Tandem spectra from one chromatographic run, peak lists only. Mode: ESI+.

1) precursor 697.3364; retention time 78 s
59.065 (2) / 184.076 (1) / 301.138 (11) / 419.180 (7) / 419.201 (3) / 556.371 (1) / 636.922 (1) / 637.259 (1) / 639.467 (1) / 641.257 (1) / 679.080 (1) / 680.320 (2) / 680.360 (2) / 697.335 (100)

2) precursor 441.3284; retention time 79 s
59.062 (19) / 89.059 (8) / 119.089 (6) / 133.086 (11) / 177.110 (7) / 184.067 (2) / 243.147 (4) / 340.201 (3) / 348.720 (11) / 380.952 (20) / 381.160 (5) / 381.248 (13) / 383.314 (8) / 423.305 (3) / 432.798 (7) / 432.820 (22) / 441.331 (100)

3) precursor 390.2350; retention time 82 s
67.063 (2) / 81.071 (2) / 88.113 (2) / 109.107 (3) / 125.001 (5) / 169.098 (4) / 180.139 (2) / 184.073 (49) / 198.145 (3) / 245.230 (5) / 253.207 (1) / 274.118 (4) / 281.049 (2) / 281.247 (4) / 307.086 (2) / 307.136 (2) / 329.922 (4) / 332.211 (3) / 349.051 (3) / 355.227 (3) / 355.243 (2) / 355.282 (23) / 355.301 (5) / 373.246 (6) / 373.271 (3) / 373.293 (3) / 373.324 (2) / 390.236 (100)

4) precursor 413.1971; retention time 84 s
59.063 (100) / 105.068 (3) / 115.077 (4) / 119.085 (4) / 133.064 (30) / 184.065 (5) / 233.156 (3) / 279.124 (6) / 395.171 (10) / 413.197 (49)

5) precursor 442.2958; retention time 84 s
59.062 (19) / 59.071 (2) / 88.074 (4) / 88.113 (60) / 102.129 (2) / 117.095 (3) / 119.085 (9) / 119.098 (2) / 133.078 (4) / 135.084 (9) / 155.010 (5) / 207.099 (9) / 217.122 (12) / 223.132 (6) / 263.129 (2) / 263.144 (3) / 340.710 (12) / 354.242 (4) / 355.188 (8) / 383.334 (2) / 397.198 (81) / 407.255 (8) / 425.220 (11) / 442.289 (100)

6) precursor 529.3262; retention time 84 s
59.061 (6) / 119.088 (1) / 133.084 (1) / 184.069 (1) / 248.241 (1) / 301.147 (2) / 339.287 (5) / 340.288 (21) / 388.291 (4) / 408.266 (2) / 471.286 (1) / 476.296 (1) / 494.293 (3) / 494.304 (1) / 511.293 (1) / 512.304 (6) / 512.345 (2) / 520.874 (3) / 529.323 (100)

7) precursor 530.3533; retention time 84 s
88.111 (6) / 103.037 (3) / 119.084 (8) / 157.054 (4) / 171.113 (4) / 185.132 (3) / 203.171 (5) / 225.112 (6) / 245.134 (2) / 269.229 (3) / 330.266 (3) / 341.292 (12) / 388.027 (2) / 389.268 (100) / 471.302 (3) / 485.343 (3) / 513.273 (8) / 513.297 (13) / 528.601 (3) / 530.351 (27)

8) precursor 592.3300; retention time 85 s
59.064 (1) / 85.101 (1) / 119.086 (10) / 121.070 (1) / 129.050 (1) / 133.064 (5) / 133.091 (1) / 178.109 (1) / 184.072 (2) / 209.114 (1) / 217.127 (1) / 247.204 (2) / 251.145 (3) / 279.112 (1) / 279.124 (4) / 292.233 (1) / 374.170 (3) / 413.181 (2) / 413.202 (7) / 427.175 (3) / 429.328 (2) / 447.252 (1) / 547.264 (21) / 575.273 (3) / 575.407 (13) / 575.436 (1) / 592.328 (100)

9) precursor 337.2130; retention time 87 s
59.062 (100) / 236.137 (3) / 254.143 (3) / 279.091 (4) / 337.212 (71)

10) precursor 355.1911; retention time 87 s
59.063 (10) / 71.048 (5) / 71.054 (2) / 105.070 (2) / 107.082 (3) / 119.085 (16) / 131.075 (3) / 133.064 (60) / 149.021 (13) / 151.076 (7) / 159.118 (19) / 179.184 (3) / 181.101 (3) / 205.078 (5) / 221.116 (100) / 250.092 (11) / 273.185 (31) / 338.302 (12)

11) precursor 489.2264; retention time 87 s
59.063 (6) / 59.070 (1) / 105.071 (12) / 119.046 (5) / 119.084 (9) / 120.085 (3) / 135.079 (7) / 143.086 (7) / 247.103 (1) / 249.113 (11) / 281.130 (2) / 293.099 (2) / 301.133 (3) / 341.147 (2) / 357.293 (11) / 369.156 (3) / 392.333 (6) / 392.353 (10) / 415.200 (9) / 416.210 (17) / 416.234 (10) / 429.135 (24) / 454.356 (3) / 472.268 (16) / 472.290 (8) / 472.334 (4) / 489.224 (100)

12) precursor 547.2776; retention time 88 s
59.062 (7) / 90.063 (2) / 119.085 (14) / 133.062 (2) / 133.085 (3) / 165.086 (3) / 166.097 (2) / 177.109 (2) / 184.071 (20) / 185.076 (6) / 247.201 (2) / 248.209 (4) / 269.128 (2) / 279.127 (2) / 291.232 (7) / 292.230 (6) / 336.260 (4) / 383.144 (4) / 403.232 (2) / 404.238 (4) / 413.192 (3) / 413.207 (3) / 425.166 (3) / 427.171 (2) / 529.349 (5) / 529.376 (3) / 530.374 (48) / 547.275 (100)

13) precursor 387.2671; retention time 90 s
59.064 (2) / 105.073 (1) / 130.051 (1) / 144.008 (1) / 162.022 (1) / 173.128 (2) / 226.251 (4) / 238.247 (1) / 241.210 (1) / 250.256 (1) / 261.225 (1) / 267.162 (31) / 267.210 (1) / 268.169 (1) / 284.252 (26) / 326.304 (3) / 327.090 (3) / 327.185 (6) / 327.203 (2) / 327.221 (1) / 329.316 (2) / 331.127 (1) / 341.262 (1) / 370.126 (6) / 370.235 (8) / 370.328 (1) / 387.267 (100)

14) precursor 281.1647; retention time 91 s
57.072 (2) / 121.028 (2) / 122.029 (4) / 123.032 (2) / 149.023 (55) / 150.026 (81) / 151.027 (100) / 205.086 (3) / 206.089 (9) / 207.088 (18) / 263.235 (2) / 281.163 (30)

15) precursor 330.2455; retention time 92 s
55.056 (1) / 59.061 (1) / 65.041 (1) / 67.055 (1) / 81.073 (1) / 83.087 (1) / 88.027 (1) / 91.054 (23) / 95.087 (1) / 109.101 (1) / 117.066 (1) / 121.097 (1) / 149.022 (35) / 205.086 (16) / 226.253 (7) / 239.069 (3) / 241.195 (2) / 263.245 (1) / 267.211 (2) / 284.241 (8) / 295.160 (1) / 295.237 (3) / 295.268 (1) / 313.143 (37) / 313.223 (7) / 313.267 (1) / 330.246 (100)

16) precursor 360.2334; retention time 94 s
59.063 (5) / 88.111 (7) / 105.031 (16) / 105.069 (8) / 117.076 (7) / 119.085 (17) / 163.074 (100) / 185.122 (4) / 196.946 (4) / 207.109 (10) / 214.948 (13) / 240.271 (7) / 240.983 (6) / 256.227 (5) / 256.995 (3) / 258.940 (3) / 258.962 (6) / 268.293 (5) / 277.110 (5) / 283.262 (6) / 301.141 (37) / 302.142 (11) / 315.184 (4) / 342.246 (5) / 343.099 (4) / 343.156 (30) / 343.245 (10) / 360.230 (96)

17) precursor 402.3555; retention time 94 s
88.112 (14) / 133.069 (2) / 174.969 (2) / 283.261 (67) / 367.211 (1) / 385.228 (3) / 385.261 (1) / 402.356 (100)

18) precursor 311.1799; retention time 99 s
91.056 (11) / 105.071 (39) / 129.072 (4) / 155.077 (3) / 161.096 (3) / 167.079 (10) / 168.096 (3) / 178.072 (3) / 179.085 (4) / 181.100 (16) / 191.088 (11) / 193.099 (14) / 203.077 (3) / 204.085 (11) / 205.099 (34) / 207.119 (18) / 219.126 (6) / 221.116 (7) / 233.126 (16) / 277.183 (4) / 293.103 (3) / 293.175 (17) / 293.213 (4) / 294.158 (3) / 294.174 (12) / 294.223 (3) / 294.249 (4) / 311.179 (100)

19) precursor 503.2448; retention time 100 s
59.063 (6) / 104.109 (1) / 105.069 (6) / 119.049 (3) / 119.084 (10) / 119.094 (2) / 122.070 (18) / 133.103 (1) / 256.966 (2) / 291.237 (4) / 338.951 (2) / 360.206 (9) / 382.268 (9) / 382.281 (1) / 383.180 (5) / 383.197 (3) / 383.242 (4) / 416.223 (2) / 442.995 (1) / 443.258 (4) / 460.243 (6) / 486.354 (17) / 486.375 (2) / 503.252 (100)

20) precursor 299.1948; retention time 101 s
57.077 (2) / 59.062 (2) / 96.951 (6) / 105.072 (2) / 119.092 (2) / 130.938 (33) / 134.999 (2) / 151.031 (3) / 152.027 (1) / 153.017 (5) / 156.100 (5) / 180.980 (5) / 187.000 (46) / 198.115 (5) / 208.112 (3) / 209.084 (1) / 243.066 (19) / 257.973 (3) / 281.247 (4) / 282.148 (2) / 282.278 (4) / 299.197 (100)

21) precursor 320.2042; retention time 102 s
57.080 (2) / 67.056 (3) / 71.086 (3) / 81.076 (3) / 83.086 (2) / 95.085 (3) / 121.013 (15) / 123.114 (4) / 203.091 (18) / 211.207 (25) / 229.206 (3) / 259.943 (2) / 285.172 (64) / 285.243 (100) / 303.180 (10) / 303.256 (40) / 320.208 (5)

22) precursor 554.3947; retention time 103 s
104.109 (3) / 184.069 (4) / 184.082 (3) / 413.296 (5) / 413.318 (2) / 431.194 (5) / 451.216 (2) / 457.188 (8) / 478.328 (18) / 492.236 (7) / 496.340 (100) / 496.387 (2) / 518.288 (10)

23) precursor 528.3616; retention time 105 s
74.098 (6) / 88.108 (5) / 104.104 (10) / 161.019 (2) / 250.170 (16) / 339.304 (13) / 387.294 (5) / 407.283 (10) / 425.260 (21) / 431.182 (11) / 469.251 (7) / 469.294 (100) / 469.317 (7) / 487.203 (30) / 492.234 (8) / 510.313 (4)

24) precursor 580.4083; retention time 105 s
184.072 (10) / 284.288 (2) / 301.139 (16) / 302.143 (17) / 302.306 (6) / 504.342 (6) / 522.351 (100) / 580.410 (15)

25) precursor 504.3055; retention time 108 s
88.113 (1) / 120.086 (2) / 121.099 (4) / 122.069 (7) / 122.085 (2) / 123.076 (5) / 174.124 (4) / 174.129 (1) / 196.008 (3) / 197.077 (1) / 205.207 (2) / 271.238 (3) / 332.295 (5) / 341.272 (4) / 363.288 (59) / 382.287 (7) / 383.280 (2) / 383.289 (11) / 444.087 (4) / 460.242 (2) / 461.229 (2) / 461.254 (25) / 469.359 (9) / 486.286 (5) / 486.308 (15) / 487.363 (3) / 502.679 (2) / 504.309 (100)

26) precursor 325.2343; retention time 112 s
88.114 (4) / 97.028 (7) / 105.072 (2) / 123.118 (2) / 137.134 (2) / 149.023 (7) / 150.025 (6) / 182.101 (3) / 191.080 (4) / 192.086 (3) / 199.058 (2) / 199.142 (3) / 204.096 (2) / 206.084 (7) / 220.092 (4) / 221.098 (2) / 223.106 (4) / 240.101 (7) / 265.015 (3) / 276.237 (2) / 279.152 (3) / 280.089 (2) / 280.162 (12) / 280.188 (2) / 281.137 (2) / 307.150 (6) / 308.262 (6) / 325.232 (100)

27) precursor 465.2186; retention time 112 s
59.062 (5) / 119.086 (13) / 131.084 (4) / 165.043 (4) / 167.064 (8) / 197.071 (10) / 207.118 (6) / 220.124 (24) / 220.139 (7) / 221.135 (4) / 222.145 (5) / 223.149 (17) / 225.060 (2) / 235.147 (100) / 236.159 (5) / 237.161 (14) / 237.178 (3) / 281.110 (15) / 299.111 (7) / 301.141 (10) / 313.138 (10) / 328.036 (2) / 331.144 (65) / 345.185 (2) / 421.007 (3) / 465.217 (38)

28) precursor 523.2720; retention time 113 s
59.062 (16) / 104.106 (4) / 184.072 (20) / 185.075 (5) / 258.109 (1) / 340.308 (1) / 446.268 (2) / 463.195 (1) / 505.347 (11) / 523.273 (100)

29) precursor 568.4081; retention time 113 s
104.107 (2) / 184.073 (13) / 492.345 (6) / 510.356 (100) / 568.407 (17)

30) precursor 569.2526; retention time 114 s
184.072 (9) / 185.075 (2) / 493.348 (6) / 510.354 (17) / 511.358 (100) / 569.252 (27)

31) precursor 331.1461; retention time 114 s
91.056 (4) / 98.983 (3) / 149.023 (8) / 150.026 (4) / 165.069 (2) / 205.101 (9) / 206.087 (3) / 210.981 (2) / 220.124 (67) / 222.135 (2) / 223.149 (6) / 235.147 (100) / 281.105 (3) / 313.131 (8) / 314.149 (9) / 314.234 (2) / 331.144 (18)

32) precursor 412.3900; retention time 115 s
59.063 (33) / 100.113 (2) / 301.140 (1) / 352.046 (1) / 352.311 (3) / 395.209 (3) / 395.264 (1) / 395.355 (3) / 412.389 (100)

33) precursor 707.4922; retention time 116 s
319.189 (1) / 429.227 (1) / 429.252 (4) / 429.272 (4) / 473.261 (2) / 532.318 (1) / 532.352 (2) / 533.330 (5) / 645.213 (1) / 647.275 (6) / 647.348 (2) / 647.454 (6) / 649.431 (3) / 707.494 (100)

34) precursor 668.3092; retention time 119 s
521.145 (3) / 539.155 (4) / 548.292 (4) / 577.209 (7) / 595.221 (11) / 595.250 (7) / 608.254 (8) / 608.324 (46) / 608.381 (3) / 609.327 (3) / 633.266 (7) / 633.300 (2) / 651.283 (100) / 651.342 (2) / 651.365 (2) / 668.311 (36)

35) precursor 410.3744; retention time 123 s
59.062 (25) / 84.079 (1) / 86.096 (1) / 88.114 (1) / 132.100 (1) / 132.142 (1) / 133.089 (1) / 149.019 (1) / 175.105 (1) / 309.172 (1) / 316.292 (1) / 335.311 (1) / 351.237 (1) / 351.260 (2) / 352.320 (1) / 375.270 (1) / 375.295 (1) / 393.290 (1) / 393.333 (3) / 410.373 (100)

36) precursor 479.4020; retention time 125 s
59.063 (12) / 88.111 (2) / 88.120 (1) / 89.113 (1) / 223.057 (1) / 281.053 (2) / 345.202 (1) / 356.075 (1) / 369.202 (1) / 396.196 (1) / 419.105 (1) / 419.226 (1) / 420.957 (1) / 421.227 (1) / 444.260 (1) / 461.321 (3) / 477.890 (2) / 479.406 (100)

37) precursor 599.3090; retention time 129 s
69.045 (7) / 111.094 (1) / 119.087 (9) / 133.065 (3) / 133.082 (1) / 263.133 (4) / 307.116 (4) / 364.192 (1) / 397.193 (4) / 397.215 (2) / 401.268 (3) / 411.189 (8) / 470.226 (6) / 531.268 (54) / 563.322 (1) / 581.366 (1) / 581.504 (3) / 582.229 (5) / 582.273 (2) / 599.311 (100)

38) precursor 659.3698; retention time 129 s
87.057 (14) / 128.116 (3) / 129.102 (58) / 129.139 (2) / 531.275 (3) / 623.211 (1) / 659.370 (100)

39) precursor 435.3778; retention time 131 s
59.063 (30) / 102.133 (4) / 119.081 (2) / 127.085 (2) / 159.119 (4) / 163.144 (2) / 179.103 (2) / 189.163 (3) / 205.128 (3) / 224.056 (2) / 231.139 (2) / 259.244 (4) / 261.041 (2) / 305.241 (8) / 323.030 (5) / 339.292 (3) / 339.305 (4) / 352.198 (5) / 353.324 (9) / 371.337 (7) / 372.343 (4) / 379.089 (9) / 381.316 (24) / 382.317 (2) / 399.325 (39) / 417.336 (53) / 418.330 (2) / 435.379 (100)

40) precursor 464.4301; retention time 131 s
88.112 (61) / 157.103 (2) / 171.137 (71) / 292.293 (3) / 292.311 (3) / 303.226 (8) / 310.310 (9) / 343.004 (2) / 446.283 (2) / 447.130 (2) / 447.316 (8) / 447.336 (2) / 464.431 (100)

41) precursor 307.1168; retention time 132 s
59.063 (30) / 83.058 (48) / 89.057 (62) / 111.045 (96) / 127.086 (22) / 133.064 (45) / 224.064 (98) / 224.141 (20) / 289.168 (89) / 290.202 (22) / 290.283 (100)

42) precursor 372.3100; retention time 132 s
67.056 (7) / 81.070 (7) / 95.084 (7) / 109.098 (8) / 119.086 (5) / 121.100 (4) / 123.117 (8) / 133.097 (6) / 135.115 (4) / 149.130 (7) / 153.125 (4) / 155.147 (5) / 161.132 (9) / 163.148 (6) / 175.147 (9) / 179.180 (6) / 185.153 (6) / 189.166 (5) / 245.225 (47) / 263.237 (100) / 281.252 (4) / 319.302 (9) / 337.274 (71) / 355.109 (26) / 355.224 (5) / 355.285 (71) / 355.378 (7) / 372.314 (55)

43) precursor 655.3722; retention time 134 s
123.095 (15) / 125.108 (70) / 219.174 (45) / 261.042 (5) / 279.213 (8) / 279.231 (5) / 301.139 (97) / 301.212 (100) / 317.114 (10) / 377.203 (15) / 377.260 (33) / 377.275 (27) / 399.253 (10) / 401.276 (9) / 506.349 (7) / 535.459 (25) / 553.252 (7) / 573.410 (8) / 579.489 (5) / 579.508 (20) / 582.302 (26) / 594.490 (5) / 595.158 (5) / 595.488 (16) / 595.513 (21) / 610.387 (10) / 638.316 (11) / 638.390 (7)

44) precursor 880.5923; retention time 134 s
119.088 (7) / 133.068 (2) / 151.100 (4) / 263.123 (3) / 333.308 (3) / 350.325 (10) / 397.200 (8) / 397.219 (2) / 411.187 (3) / 531.272 (100) / 548.301 (39) / 880.603 (14)

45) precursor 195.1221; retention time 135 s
108.049 (13) / 111.058 (10) / 123.087 (8) / 136.046 (20) / 137.107 (9) / 153.067 (18) / 153.102 (22) / 154.139 (6) / 195.122 (100)

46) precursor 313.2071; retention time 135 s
59.063 (2) / 91.054 (88) / 121.030 (4) / 123.121 (2) / 149.021 (100) / 155.107 (3) / 205.087 (40) / 239.071 (8) / 295.192 (90) / 296.177 (3) / 313.211 (17)

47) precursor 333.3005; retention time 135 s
59.061 (15) / 89.057 (9) / 89.064 (18) / 93.070 (2) / 100.038 (5) / 123.039 (11) / 150.063 (10) / 151.094 (100) / 239.108 (11) / 255.002 (8) / 291.136 (8) / 291.190 (12) / 315.273 (9) / 316.100 (17) / 316.182 (13) / 316.249 (13)

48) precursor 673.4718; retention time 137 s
89.059 (11) / 133.086 (26) / 143.120 (6) / 177.110 (18) / 178.112 (5) / 343.193 (22) / 371.231 (6) / 417.236 (6) / 459.279 (71) / 460.285 (100) / 489.358 (6) / 490.358 (18) / 553.443 (11) / 613.347 (8) / 614.329 (6) / 614.356 (17) / 656.507 (24) / 671.368 (5)

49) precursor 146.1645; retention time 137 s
58.068 (7) / 72.082 (100) / 75.092 (8) / 84.080 (20) / 104.992 (3) / 112.114 (29) / 129.138 (24) / 146.166 (98)

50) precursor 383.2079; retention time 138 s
81.069 (3) / 83.051 (9) / 91.057 (3) / 107.086 (4) / 117.072 (4) / 119.087 (46) / 123.111 (3) / 135.018 (3) / 135.117 (4) / 147.075 (11) / 147.115 (3) / 147.126 (3) / 157.101 (6) / 159.018 (3) / 159.025 (4) / 195.044 (11) / 211.051 (9) / 267.111 (6) / 301.141 (100) / 301.210 (58) / 323.169 (9) / 323.181 (3) / 327.113 (4) / 365.294 (3)

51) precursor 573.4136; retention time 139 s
149.128 (1) / 217.057 (1) / 256.969 (2) / 261.042 (5) / 295.096 (1) / 295.104 (1) / 295.195 (3) / 317.164 (1) / 317.185 (4) / 453.181 (17) / 511.125 (1) / 513.189 (1) / 513.286 (3) / 514.331 (1) / 538.330 (1) / 538.340 (1) / 556.314 (1) / 556.356 (1) / 573.416 (100)

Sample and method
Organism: Homo sapiens
Run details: strain: HuH-7_Lok; dose: 200 µM oleate for 24 h; medium: delipidated serum DMEM; genotype: PNPLA3 I148M variant overexpression; treatment: BSA-oleate; material: HuH-7_Lok liver cell line cells
Study: Metabolomics Workbench ST000679 - GNPS - Functional genomics study on Non Alcoholic fatty liver disease (NAFLD) - part II
Repository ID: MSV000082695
